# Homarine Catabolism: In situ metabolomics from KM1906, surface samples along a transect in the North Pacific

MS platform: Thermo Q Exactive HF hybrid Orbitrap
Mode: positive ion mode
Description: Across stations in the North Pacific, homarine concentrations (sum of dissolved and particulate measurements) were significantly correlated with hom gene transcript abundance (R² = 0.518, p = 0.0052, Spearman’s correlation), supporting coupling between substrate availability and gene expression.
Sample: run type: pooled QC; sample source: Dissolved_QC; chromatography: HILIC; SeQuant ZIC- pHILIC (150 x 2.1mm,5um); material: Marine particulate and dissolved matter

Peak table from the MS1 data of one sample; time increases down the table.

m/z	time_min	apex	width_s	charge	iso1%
252.940	2.49	2.2e4	7	-	-
221.898	2.49	2.1e4	7	-	-
324.846	2.51	4.5e4	9	-	-
79.022	2.51	3.2e4	12	-	-
239.944	2.51	2.9e4	7	-	-
194.887	2.51	2.7e4	13	-	-
84.045	2.51	2.6e4	25	-	-
250.942	2.51	2.4e4	8	-	-
251.223	2.51	2.0e4	13	-	-
148.067	2.52	2.9e4	16	-	-
288.113	2.52	2.1e4	7	-	-
88.096	2.52	1.8e4	10	-	-
227.547	2.54	2.4e4	13	-	-
366.374	2.55	2.8e4	27	-	-
101.080	2.57	2.5e4	22	-	-
227.543	2.57	2.4e4	43	-	-
304.248	2.57	2.3e4	10	-	-
61.049	2.58	2.6e4	11	-	-
169.123	2.58	2.3e4	6	-	-
144.081	2.58	2.3e4	12	-	-
96.056	2.60	4.4e4	25	-	-
149.117	2.60	3.2e4	86	-	-
218.212	2.60	2.6e4	18	-	-
106.066	2.60	2.6e4	10	-	-
384.979	2.60	2.5e4	10	-	-
354.337	2.60	2.5e4	7	-	-
85.052	2.60	2.3e4	6	-	-
113.071	2.60	2.1e4	10	-	-
124.097	2.61	5.8e4	7	-	-
162.033	2.61	5.1e4	14	-	-
354.051	2.61	4.1e4	33	-	-
411.990	2.61	3.1e4	83	-	-
332.186	2.61	2.9e4	74	-	-
332.280	2.61	2.6e4	9	-	-
356.280	2.61	2.1e4	44	-	-
97.051	2.61	2.1e4	9	-	-
163.148	2.61	1.9e4	13	-	-
60.058	2.63	3.8e4	71	-	-
357.968	2.63	3.5e4	44	-	-
129.139	2.63	2.6e4	5	-	-
